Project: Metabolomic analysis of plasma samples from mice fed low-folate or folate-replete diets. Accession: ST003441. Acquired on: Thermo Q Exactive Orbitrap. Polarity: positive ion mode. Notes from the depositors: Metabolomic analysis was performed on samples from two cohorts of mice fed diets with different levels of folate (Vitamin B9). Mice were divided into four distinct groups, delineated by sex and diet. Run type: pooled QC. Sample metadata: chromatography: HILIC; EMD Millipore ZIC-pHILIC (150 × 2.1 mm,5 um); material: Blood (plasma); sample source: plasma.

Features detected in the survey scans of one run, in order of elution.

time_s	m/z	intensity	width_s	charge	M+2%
590	909.906	1.5e5	12	-	-
591	710.876	2.3e5	20	-	-
591	115.095	1.1e5	20	-	-
591	81.045	1.0e5	19	-	-
591	151.097	8.8e4	12	-	-
592	600.283	4.2e5	19	-	-
592	803.349	1.9e5	12	-	-
592	231.143	9.8e4	24	-	-
593	159.069	4.2e5	7	-	-
593	107.065	2.5e5	11	-	-
593	873.328	2.3e5	9	-	-
593	149.058	1.9e5	12	-	-
593	164.092	1.5e5	20	-	-
593	156.138	1.2e5	77	-	-
594	89.055	2.7e5	12	-	-
594	192.024	2.6e5	9	-	-
594	853.556	2.2e5	15	-	-
594	159.023	2.2e5	13	-	-
594	781.912	2.2e5	9	-	-
594	212.012	2.1e5	23	-	-
594	600.618	2.0e5	19	-	-
594	254.080	1.7e5	12	-	-
594	153.071	1.5e5	7	-	-
594	968.917	1.4e5	12	-	-
594	126.066	1.3e5	69	-	-
596	177.101	5.6e5	14	-	-
596	373.180	4.3e5	9	-	-
596	158.093	2.8e5	12	-	-
596	208.191	1.5e5	69	-	-
597	133.097	5.7e5	14	-	-
597	200.103	5.6e5	14	-	-
597	249.108	5.0e5	11	-	-
597	130.098	4.9e5	14	-	-
597	387.190	4.5e5	12	-	-
597	683.270	2.3e5	13	-	-
597	103.955	2.2e5	172	-	-
597	710.694	2.1e5	8	-	-
597	351.198	1.8e5	7	-	-
597	153.064	1.8e5	11	-	-
597	262.051	1.6e5	23	-	-
597	745.679	1.4e5	12	-	-
597	135.106	1.3e5	15	-	-
597	873.829	1.3e5	8	-	-
598	160.074	5.2e5	14	-	-
598	181.058	3.0e5	12	-	-
598	142.050	2.9e5	9	-	-
598	409.172	2.8e5	13	-	-
598	199.082	2.8e5	11	-	-
598	205.086	1.7e5	45	-	-
598	115.095	1.6e5	30	-	-
598	236.041	1.6e5	9	-	-
598	198.076	1.4e5	7	-	-
598	128.071	1.0e5	14	-	-
599	744.776	2.3e5	11	-	-
599	246.145	2.3e5	12	-	-
600	744.634	1.7e5	13	-	-
600	803.526	1.6e5	8	-	-
600	142.098	1.5e5	40	-	-
600	176.042	1.4e5	7	-	-
600	176.093	1.3e5	8	-	-
600	80.049	9.2e4	19	-	-
601	285.119	2.3e5	14	-	-
601	803.348	2.0e5	7	-	-
601	968.694	1.7e5	11	-	-
601	190.108	1.1e5	24	-	-
601	434.334	9.3e4	7	-	-
603	743.640	2.8e5	17	-	-
603	118.094	1.2e5	24	-	-
604	74.096	4.0e5	15	-	-
604	873.728	2.2e5	11	-	-
604	212.015	2.0e5	18	-	-
604	744.488	1.7e5	7	-	-
604	99.055	1.0e5	27	-	-
605	184.058	2.8e5	10	-	-
605	193.134	2.0e5	102	-	-
605	92.046	1.8e5	11	-	-
605	787.603	1.7e5	41	-	-
605	263.160	1.6e5	24	-	-
606	134.045	3.9e5	10	-	-
606	183.019	2.5e5	12	-	-
606	357.122	1.8e5	14	-	-
606	173.137	1.3e5	39	-	-
606	74.060	1.3e5	50	-	-
606	90.055	1.1e5	44	-	-
606	128.082	9.9e4	10	-	-
606	101.071	9.8e4	23	-	-
607	803.408	2.8e5	14	-	-
607	171.138	1.5e5	73	-	-
607	98.060	1.3e5	13	-	-
607	74.068	1.2e5	55	-	-
607	203.223	1.1e5	8	-	-
607	178.009	1.0e5	8	-	-
609	681.950	2.3e5	18	-	-
609	803.231	2.2e5	11	-	-
609	173.021	1.9e5	10	-	-
609	195.003	1.7e5	10	-	-
609	126.074	1.4e5	73	-	-
610	123.040	3.7e5	176	-	-
610	744.821	2.0e5	6	-	-
610	822.961	1.7e5	19	-	-
610	98.984	1.7e5	10	-	-
610	653.562	1.5e5	10	-	-
610	853.620	1.2e5	12	-	-
610	105.954	1.1e5	41	-	-
610	115.075	9.8e4	20	-	-
610	384.221	8.7e4	10	-	-
611	243.109	6.1e5	12	-	-
611	803.526	1.4e5	8	-	-
611	123.964	1.4e5	69	-	-
611	219.098	1.1e5	11	-	-
611	164.085	1.0e5	30	-	-
611	178.123	9.1e4	11	-	-
611	109.076	7.7e4	8	-	-
611	97.040	6.7e4	7	-	-
612	270.101	1.7e5	8	-	-
612	743.791	1.6e5	10	-	-
612	212.011	1.4e5	5	-	-
612	781.612	1.3e5	8	-	-
612	212.127	1.0e5	14	-	-
612	216.985	9.1e4	7	-	-
612	148.935	8.9e4	6	-	-
612	151.097	8.6e4	23	-	-
613	166.071	1.8e5	15	-	-
613	381.079	1.0e5	11	-	-
613	87.044	1.0e5	37	-	-
615	744.776	2.0e5	18	-	-
615	241.155	1.9e5	86	-	-
615	260.070	1.5e5	10	-	-
615	173.117	1.2e5	37	-	-
615	406.203	9.8e4	29	-	-
616	212.082	2.2e5	61	-	-
616	823.066	1.9e5	14	-	-
616	853.495	1.3e5	20	-	-
616	277.199	9.8e4	24	-	-
616	331.002	7.1e4	7	-	-
617	744.680	3.4e5	18	-	-
618	314.075	1.6e5	6	-	-
618	853.683	1.6e5	12	-	-
618	125.107	1.3e5	44	-	-
618	626.374	1.2e5	11	-	-
618	320.083	1.1e5	7	-	-
618	80.049	1.0e5	8	-	-
618	434.334	7.6e4	10	-	-
619	527.158	1.6e5	16	-	-
619	146.027	1.3e5	12	-	-
619	142.050	1.2e5	10	-	-
619	216.015	1.2e5	7	-	-
619	199.169	1.1e5	39	-	-
619	237.911	1.0e5	35	-	-
619	240.142	1.0e5	23	-	-
619	141.051	8.4e4	24	-	-
619	163.075	8.3e4	6	-	-
619	237.996	8.1e4	6	-	-
621	233.915	4.3e5	123	-	-
621	235.913	4.2e5	117	-	-
621	192.033	2.2e5	14	-	-
621	680.099	1.5e5	17	-	-
621	142.086	1.2e5	50	-	-
621	188.055	1.1e5	10	-	-
621	744.389	9.9e4	7	3	-
621	213.146	8.1e4	15	-	-
622	157.084	2.0e5	64	-	-
622	803.231	1.6e5	13	-	-
622	182.085	1.5e5	19	-	-
622	352.909	1.3e5	39	-	-
622	227.064	1.3e5	7	-	-
622	135.107	1.2e5	27	-	-
622	139.018	1.0e5	38	-	-
622	114.066	9.2e4	11	-	-
623	245.113	3.4e5	13	-	-
623	168.138	2.4e5	247	-	-
623	822.855	2.0e5	8	-	-
623	327.127	1.8e5	8	-	-
623	708.279	1.3e5	8	-	-
623	384.221	8.4e4	7	-	-
624	803.172	2.0e5	14	-	-
624	157.097	1.6e5	20	-	-
624	759.414	1.6e5	10	-	-
624	104.103	1.2e5	13	-	-
624	203.223	1.1e5	18	-	-
624	421.173	9.4e4	19	-	-
624	172.097	8.0e4	12	-	-
624	447.347	8.0e4	7	-	-
625	176.067	3.7e5	11	-	-
625	710.784	2.7e5	8	-	-
625	382.877	1.7e5	45	-	-
626	744.582	2.2e5	12	-	-
626	853.557	1.6e5	14	-	-
626	170.093	7.3e4	12	-	-
628	193.095	3.0e5	44	-	-
628	396.916	2.2e5	51	-	-
628	332.156	1.7e5	10	-	-
628	322.910	9.9e4	12	-	-
628	854.217	8.8e4	7	-	-
629	97.991	1.7e5	82	-	-
629	144.928	1.5e5	44	-	-
629	135.096	1.5e5	49	-	-
629	400.887	1.4e5	37	-	-
629	231.143	1.0e5	30	-	-
629	278.903	9.7e4	20	-	-
